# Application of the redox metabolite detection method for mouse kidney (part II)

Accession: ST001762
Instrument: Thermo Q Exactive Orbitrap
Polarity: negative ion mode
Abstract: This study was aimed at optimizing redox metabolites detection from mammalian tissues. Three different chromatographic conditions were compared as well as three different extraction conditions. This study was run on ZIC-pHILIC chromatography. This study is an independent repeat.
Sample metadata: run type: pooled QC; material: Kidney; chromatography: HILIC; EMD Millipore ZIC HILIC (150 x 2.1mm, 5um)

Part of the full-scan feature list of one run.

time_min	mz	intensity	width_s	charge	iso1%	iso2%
6.54	89.024	9.9e5	10	-	-	-
6.54	193.072	9.4e5	6	-	-	-
6.54	237.124	9.0e5	3	1	12	-
6.54	140.978	8.4e5	6	-	-	-
6.54	188.939	8.4e5	6	-	-	-
6.54	202.029	8.4e5	6	-	-	-
6.54	144.975	7.4e5	6	-	-	-
6.54	130.087	7.2e5	6	-	-	-
6.54	111.009	6.6e5	25	-	-	-
6.54	75.009	6.5e5	21	-	-	-
6.54	85.029	6.2e5	37	-	-	-
6.54	99.009	6.2e5	40	-	-	-
6.64	94.981	8.2e6	13	-	-	-
6.66	100.986	9.9e5	9	-	-	-
6.69	163.061	8.1e5	22	-	-	-
6.79	94.981	7.7e6	6	-	-	-
6.79	100.986	1.1e6	9	-	-	-
6.81	151.026	9.5e6	21	1	6	-
6.91	91.022	7.8e5	6	-	-	-
6.94	94.981	7.9e6	9	-	-	-
6.94	152.996	2.4e6	18	1	2	-
6.94	100.986	9.8e5	9	-	-	-
6.94	116.072	7.5e5	7	-	-	-
7.06	116.072	1.2e6	13	1	6	-
7.09	100.986	9.8e5	4	-	-	-
7.11	94.981	7.6e6	9	-	-	-
7.19	447.018	3.3e6	22	-	-	-
7.19	153.997	1.6e6	30	1	6	5
7.19	100.986	9.8e5	9	-	-	-
7.19	391.572	8.5e5	16	1	8	-
7.19	394.965	6.7e5	3	1	15	9
7.21	784.154	7.8e5	16	1	35	8
7.29	121.029	5.9e5	28	-	-	-
7.31	105.019	2.7e6	18	1	4	-
7.31	100.986	1.0e6	15	-	-	-
7.31	206.031	9.6e5	24	-	-	-
7.44	355.074	6.0e5	14	1	12	-
7.46	180.067	9.1e5	19	-	-	-
7.49	172.958	1.1e6	52	-	-	-
7.49	130.015	6.6e5	13	-	-	-
7.51	91.022	8.1e5	13	-	-	-
7.64	100.986	8.7e5	6	-	-	-
7.64	130.015	7.7e5	18	-	-	-
7.64	76.970	6.0e5	405	-	-	-
7.66	143.108	1.1e6	9	-	-	-
7.73	173.009	2.4e6	33	-	-	-
7.73	394.965	1.0e6	3	1	15	8
7.73	96.970	7.1e5	6	-	-	-
7.76	374.013	1.5e6	36	1	14	-
7.78	94.981	7.2e6	10	-	-	-
7.81	226.996	5.3e6	33	1	6	34
7.83	103.004	3.4e6	12	-	-	-
7.83	167.021	2.8e6	18	1	7	-
7.86	96.970	1.5e6	7	-	-	-
7.86	143.108	1.2e6	40	-	-	-
7.86	136.033	7.7e5	7	-	-	-
7.86	394.966	7.2e5	3	1	17	-
7.88	163.025	1.9e7	24	1	5	1
7.88	331.053	1.2e6	13	1	14	-
7.91	355.052	1.1e6	23	1	10	-
7.93	98.967	7.6e5	21	-	-	-
7.98	307.048	1.0e6	13	1	13	64
7.98	165.040	2.6e6	15	1	6	-
7.98	222.098	1.1e6	15	-	-	-
7.98	101.024	7.1e5	22	-	-	-
8.01	94.981	7.5e6	27	-	-	-
8.01	96.970	2.1e6	6	-	-	-
8.03	135.030	4.7e7	19	1	5	-
8.03	316.991	1.8e7	17	1	11	9
8.03	197.987	8.3e6	21	1	8	5
8.03	279.053	3.8e6	12	1	8	-
8.03	278.056	8.8e5	12	-	-	-
8.03	121.029	6.2e5	46	-	-	-
8.06	327.057	1.5e6	25	-	-	-
8.08	106.996	8.1e5	19	1	9	5
8.10	281.051	1.7e6	15	1	12	-
8.10	153.997	1.2e6	19	-	-	-
8.10	91.022	8.4e5	28	-	-	-
8.12	394.965	6.8e5	3	1	14	9
8.13	129.019	1.8e6	37	-	-	-
8.13	245.043	1.0e6	13	1	7	-
8.13	338.973	1.0e6	19	-	-	-
8.15	145.014	1.8e7	21	1	6	1
8.25	572.081	8.3e5	13	1	18	5
8.28	190.036	1.2e6	27	1	8	-
8.28	100.986	9.5e5	12	-	-	-
8.33	94.981	7.0e6	7	-	-	-
8.35	181.072	5.2e6	18	1	7	1
8.35	174.041	6.9e5	22	-	-	-
8.38	91.022	8.6e5	9	-	-	-
8.40	172.958	7.8e5	33	-	-	-
8.40	115.076	6.2e5	25	-	-	-
8.43	94.981	7.2e6	33	-	-	-
8.43	129.019	2.8e6	18	-	-	-
8.48	91.022	7.4e5	10	-	-	-
8.53	89.024	9.2e5	13	-	-	-
8.58	71.014	6.4e5	10	-	-	-
8.60	394.965	3.0e6	3	1	14	-
8.63	139.985	2.6e6	21	-	-	-
8.63	111.009	6.3e5	19	-	-	-
8.63	113.024	6.2e5	10	1	7	-
8.68	195.051	5.7e6	16	1	7	1
8.68	254.015	1.3e6	31	1	11	3
8.68	347.026	7.3e5	25	-	-	-
8.68	142.999	7.3e5	18	-	-	-
8.68	118.051	6.8e5	13	-	-	-
8.70	129.019	3.9e6	16	-	-	-
8.70	165.040	3.5e6	15	1	5	-
8.73	101.024	9.6e5	41	-	-	-
8.73	100.986	8.9e5	21	-	-	-
8.75	383.047	8.4e5	15	1	12	-
8.75	664.119	6.8e5	13	1	23	8
8.75	154.062	1.7e6	13	1	6	-
8.75	89.024	1.5e6	34	-	-	-
8.75	179.056	1.2e6	19	-	-	-
8.75	119.035	6.7e5	29	-	-	-
8.75	332.076	6.0e5	25	1	13	-
8.83	331.072	4.9e6	52	-	-	-
8.83	394.965	8.9e5	3	-	-	-
8.83	294.029	7.3e5	16	1	19	-
8.83	363.074	7.2e5	5	1	16	1
8.85	124.007	3.1e6	4	-	-	-
8.85	115.076	7.3e5	191	-	-	-
8.92	175.016	2.1e6	9	-	-	-
8.92	111.009	6.9e5	13	-	-	-
8.95	130.062	1.3e6	18	-	-	-
8.95	175.014	8.2e5	10	-	-	-
8.97	367.052	5.3e6	31	1	19	3
8.97	256.095	4.6e6	13	1	11	-
8.97	197.022	3.9e6	16	-	-	-
8.97	88.040	1.9e6	18	-	-	-
8.97	385.063	9.5e5	28	-	-	-
8.97	373.039	8.7e5	22	1	36	-
8.97	226.049	7.0e5	15	-	-	-
8.97	112.988	5.9e5	10	-	-	-
9.00	171.006	2.2e7	16	1	3	-
9.02	318.096	3.3e7	13	1	9	-
9.02	432.128	5.4e6	13	1	15	4
9.02	175.032	2.7e6	22	-	-	-
9.02	71.014	9.8e5	37	-	-	-
9.04	394.965	1.2e6	4	-	-	-
9.04	557.143	8.9e5	13	-	-	-
9.04	608.160	8.6e5	11	-	-	-
9.07	175.025	5.0e8	22	1	6	1
9.07	346.056	2.9e7	15	1	10	2
9.07	351.057	2.8e7	22	1	14	3
9.07	115.004	6.8e6	15	1	4	-
9.07	174.017	6.4e6	22	-	-	-
9.07	381.110	3.6e6	13	-	-	-
9.07	522.087	3.2e6	13	1	27	-
9.07	87.009	1.6e6	20	-	-	-
9.07	197.007	1.2e6	25	-	-	-
9.07	113.024	1.1e6	32	-	-	-
9.07	91.022	1.0e6	40	-	-	-
9.07	125.018	7.8e5	19	-	-	-
9.09	143.108	1.4e6	66	-	-	-
9.09	350.049	6.0e5	8	-	-	-
9.12	94.981	7.0e6	66	-	-	-
9.14	124.007	6.5e7	19	1	2	5
9.14	359.043	1.2e7	20	1	13	3
9.14	300.039	1.1e7	15	1	9	2
9.14	186.004	3.3e6	16	-	-	-
9.14	358.046	3.1e6	20	-	-	-
9.14	175.017	3.1e6	9	-	-	-
9.14	362.037	2.5e6	14	1	10	-
9.14	471.071	2.3e6	13	1	10	-
9.14	249.022	2.1e6	12	1	6	-
9.14	322.021	1.1e6	19	1	16	-
9.17	84.009	7.3e5	9	-	-	-
9.17	114.020	6.4e5	12	-	-	-
9.19	271.004	1.4e6	12	-	-	-
9.21	394.965	2.9e6	3	1	19	5
9.24	145.062	5.7e6	16	-	-	-
9.29	662.104	5.2e6	12	1	26	6
9.29	540.053	2.0e6	13	-	-	-
9.31	91.022	7.9e5	6	-	-	-
9.34	121.029	6.2e5	165	-	-	-
9.39	195.051	1.6e6	19	-	-	-
9.51	394.965	5.8e6	3	1	15	9
9.51	318.096	1.0e6	3	1	9	-
9.51	100.986	9.6e5	30	-	-	-
9.51	257.981	9.4e5	3	-	-	-
9.51	171.006	7.2e5	6	-	-	-
9.56	102.056	6.7e5	6	-	-	-
9.61	128.035	2.9e6	7	-	-	-
9.61	337.063	6.3e5	11	-	-	-
9.64	168.028	2.0e6	16	1	6	-
9.64	394.965	1.8e6	3	1	13	-
9.64	145.014	1.3e6	22	-	-	-
9.64	110.985	7.0e5	13	-	-	-
9.66	315.081	1.7e6	10	-	-	-
9.66	174.041	1.6e6	13	1	8	-
9.69	146.046	5.0e7	13	1	5	1
9.69	128.035	3.1e6	6	1	6	-
9.69	102.056	1.6e6	12	1	4	-
9.69	245.971	9.3e5	12	-	-	-
9.69	183.971	7.1e5	13	-	-	-
9.69	307.115	6.1e5	13	1	12	-
9.71	383.084	7.1e5	9	1	9	-
9.73	74.025	6.3e5	16	-	-	-
9.76	214.049	1.5e7	15	1	5	-
9.76	84.009	6.2e5	45	-	-	-
9.76	301.065	6.0e5	9	1	10	-
9.81	304.061	1.3e6	12	1	10	6
9.83	503.055	2.2e6	13	1	21	10
9.83	132.030	2.2e7	15	1	5	1
9.83	558.065	1.2e6	13	1	20	4
9.83	381.543	6.6e5	12	2	26	-
9.86	244.059	2.3e6	13	1	7	2
9.86	96.970	1.4e6	15	-	-	-
9.86	153.997	1.3e6	15	-	-	-
9.88	182.059	1.3e6	15	1	5	-
9.88	481.039	1.1e6	12	2	33	-
9.88	154.012	8.2e5	13	1	7	-
9.91	117.019	1.4e6	6	-	-	-
9.93	171.006	9.8e6	13	1	4	-
9.95	363.034	9.2e5	11	-	-	-
9.98	194.906	1.8e6	35	-	-	-
9.98	111.009	8.4e5	13	-	-	-
9.98	165.019	8.4e5	631	-	-	-
9.98	91.022	8.4e5	60	-	-	-
10.02	116.928	3.6e6	25	-	-	-
10.02	426.022	2.3e6	13	1	10	-
10.02	87.009	1.7e6	15	1	4	-
10.02	143.108	1.2e6	111	-	-	-
10.02	290.945	1.0e6	12	1	10	1
10.02	229.012	9.0e5	12	1	5	-
10.02	228.944	8.2e5	14	-	-	-
10.05	117.019	6.4e6	13	1	5	-
10.05	100.986	8.3e5	17	-	-	-
10.09	323.029	2.0e6	14	1	10	3
10.11	383.047	1.3e6	20	-	-	-
10.13	147.030	1.1e7	30	1	6	-
10.13	111.009	1.1e6	9	1	6	-
10.13	401.058	8.2e5	19	1	16	6
10.16	191.020	1.4e7	31	1	7	2
10.16	209.030	2.1e6	30	1	7	-
10.16	606.075	1.7e6	14	1	19	6
10.16	274.104	7.6e5	13	1	11	-
10.16	152.981	7.0e5	26	-	-	-
10.16	165.041	6.9e5	70	-	-	-
10.16	487.100	6.9e5	12	1	14	3
10.16	302.533	6.2e5	13	2	23	-
10.20	129.019	7.7e6	32	1	6	1
10.20	94.981	6.6e6	7	-	-	-
10.20	87.009	2.1e6	20	-	-	-
10.20	99.009	7.2e5	24	1	6	-
10.24	111.009	9.7e5	7	-	-	-
10.40	347.040	3.2e6	14	1	10	3
10.42	91.022	7.7e5	15	-	-	-
10.42	239.017	6.3e5	16	1	7	12
10.45	172.958	1.3e6	15	-	-	-
10.53	193.035	1.4e6	17	-	-	-
10.56	140.012	6.4e6	13	1	3	1
10.60	133.014	1.6e7	15	1	5	1
10.60	115.004	1.2e6	15	1	4	-
10.60	78.959	9.6e5	11	-	-	-
10.60	260.125	7.6e5	13	1	10	-
10.60	237.989	7.5e5	11	1	4	-
10.63	105.019	1.1e6	20	1	3	-
10.65	259.022	7.9e5	14	1	7	-
10.67	174.947	7.0e5	20	-	-	-
10.71	96.970	5.2e6	17	-	-	-
10.71	194.946	8.5e5	15	-	-	-
10.74	136.033	1.4e6	7	-	-	-
10.82	91.022	8.4e5	22	-	-	-
10.85	228.996	9.9e5	23	-	-	-
10.87	423.023	7.1e6	10	1	13	5
10.87	422.026	1.9e6	11	-	-	-
10.89	135.030	5.7e7	20	1	4	1
10.89	207.015	1.8e7	20	1	7	2
10.89	179.056	1.5e7	20	1	7	1
10.89	395.064	1.4e6	13	1	16	4
10.89	445.053	9.0e5	13	1	14	1
10.89	277.033	8.7e5	21	-	-	-
10.89	152.986	7.9e5	17	-	-	-
10.89	359.120	6.4e5	16	-	-	-
10.91	387.118	7.9e5	13	1	14	5
10.98	565.049	1.1e6	14	-	-	-
11.11	91.022	8.5e5	7	-	-	-
11.14	356.099	1.9e6	14	1	15	3
11.18	362.051	3.3e6	14	1	10	2
11.29	91.022	7.2e5	11	-	-	-
11.32	425.081	2.0e6	13	1	16	9
11.34	275.088	1.9e6	11	1	11	1
11.43	94.981	6.2e6	9	-	-	-
11.43	241.059	3.0e6	17	1	7	1
11.54	94.981	5.7e6	65	-	-	-
11.54	88.988	6.9e5	9	-	-	-
11.58	116.928	7.2e5	15	-	-	-
11.65	88.988	1.5e6	9	-	-	-
11.65	100.986	8.7e5	11	-	-	-
11.69	288.950	9.1e5	14	-	-	-
11.76	100.986	8.1e5	13	-	-	-
11.80	143.108	1.1e6	24	-	-	-
11.83	91.022	8.3e5	41	-	-	-
11.83	611.147	8.1e5	12	1	24	10
11.87	96.960	1.1e6	15	-	-	-
11.98	100.986	8.6e5	11	-	-	-
12.01	175.025	1.9e6	22	1	8	-
12.05	90.971	6.2e5	43	-	-	-
12.09	106.996	2.0e6	13	-	-	-
12.12	115.076	7.0e5	59	-	-	-
12.16	152.989	2.0e6	24	1	3	6
12.16	84.009	7.7e5	76	-	-	-
12.16	197.996	6.6e5	24	-	-	-
12.16	219.968	6.0e5	24	-	-	-
12.19	197.987	9.5e7	24	1	7	4
12.19	153.997	7.0e6	24	1	7	4
12.19	106.996	2.3e6	11	1	6	-
12.19	143.108	1.3e6	65	-	-	-
12.19	122.991	6.1e5	24	-	-	-
12.19	286.919	5.9e5	33	1	15	46
12.23	394.965	2.2e6	4	1	17	8
12.23	123.999	1.3e6	24	-	-	-
12.23	458.903	8.4e5	29	1	17	59
12.23	108.004	7.6e5	22	-	-	-
12.30	121.029	6.3e5	152	-	-	-
12.38	100.986	9.5e5	20	-	-	-
12.52	116.929	6.8e5	9	-	-	-
12.56	100.986	8.1e5	15	-	-	-
12.63	116.929	8.1e5	13	-	-	-
12.70	91.022	7.1e5	35	-	-	-
12.77	579.028	9.9e5	15	1	16	6
13.03	100.986	8.8e5	17	-	-	-
13.10	94.981	5.0e6	20	-	-	-
13.10	172.958	2.4e6	115	-	-	-
13.36	91.022	7.3e5	24	-	-	-
13.39	175.025	1.1e6	9	-	-	-
13.39	100.986	8.6e5	17	-	-	-
13.47	94.981	4.8e6	48	-	-	-
13.57	122.968	5.9e5	68	-	-	-
13.65	100.986	8.3e5	15	-	-	-
13.83	100.986	8.5e5	13	-	-	-
13.87	91.022	7.1e5	7	-	-	-
14.09	94.981	4.7e6	76	-	-	-
14.09	116.928	3.3e6	40	-	-	-
14.14	100.986	8.5e5	12	-	-	-
14.16	91.022	7.4e5	19	-	-	-
14.24	117.929	9.1e5	12	-	-	-
14.34	91.022	7.3e5	10	-	-	-
14.38	100.986	7.8e5	4	-	-	-
14.43	194.906	6.5e6	243	-	-	-
14.43	272.883	9.7e5	214	-	-	-
14.43	172.958	8.2e5	132	-	-	-
14.58	100.986	8.9e5	13	-	-	-
14.66	115.076	5.9e5	83	-	-	-
14.71	195.906	1.1e6	235	1	10	-
14.78	116.928	1.0e7	159	-	-	-
14.78	117.929	1.3e6	33	-	-	-
14.78	173.104	8.0e5	22	-	-	-
14.81	143.108	1.2e6	119	-	-	-
14.83	165.019	6.8e5	58	-	-	-
14.98	84.009	6.5e5	19	-	-	-
15.06	117.929	1.2e6	28	-	-	-
15.06	100.986	8.1e5	12	-	-	-
15.23	122.968	6.3e5	150	-	-	-
15.28	91.022	8.1e5	6	-	-	-
15.36	117.929	1.1e6	24	-	-	-
15.43	100.986	8.2e5	12	-	-	-
15.46	94.981	4.1e6	28	-	-	-
15.63	100.986	7.7e5	12	-	-	-
15.78	143.108	1.1e6	54	-	-	-
15.86	91.022	8.1e5	7	-	-	-
16.11	143.108	1.1e6	96	-	-	-
16.18	94.981	4.0e6	60	-	-	-
16.36	91.022	7.9e5	7	-	-	-
16.41	117.929	9.8e5	21	-	-	-
16.48	100.986	8.4e5	9	-	-	-
16.48	91.022	7.4e5	9	-	-	-
16.53	115.076	6.0e5	37	-	-	-
16.73	117.929	8.5e5	6	-	-	-
16.85	91.022	8.5e5	25	-	-	-
16.85	94.993	6.0e5	40	-	-	-
16.88	116.928	8.1e6	124	-	-	-
16.88	94.981	3.8e6	16	-	-	-
16.88	117.929	8.6e5	16	-	-	-
16.88	100.986	8.4e5	10	-	-	-
16.98	100.986	7.2e5	6	-	-	-
17.05	94.993	5.9e5	12	-	-	-
17.15	94.993	6.4e5	9	-	-	-
17.20	94.981	3.9e6	79	-	-	-
17.20	117.929	9.3e5	19	-	-	-
17.23	91.022	7.7e5	10	-	-	-
17.43	115.076	6.0e5	63	-	-	-
17.45	91.022	7.9e5	10	-	-	-
17.48	94.993	6.9e5	21	-	-	-
17.48	328.925	6.0e5	236	1	17	-
17.50	143.108	1.1e6	10	-	-	-
17.63	91.022	7.5e5	7	-	-	-
17.68	117.929	7.2e5	13	-	-	-
17.83	94.993	7.7e5	12	-	-	-
17.85	100.986	7.6e5	6	-	-	-
17.85	117.929	7.3e5	9	-	-	-
17.88	91.022	8.5e5	7	-	-	-
17.98	100.986	7.4e5	6	-	-	-
18.00	117.929	7.0e5	19	-	-	-
18.10	250.948	6.2e5	199	-	-	-
18.13	100.986	7.8e5	19	-	-	-
18.13	91.022	7.1e5	7	1	4	-
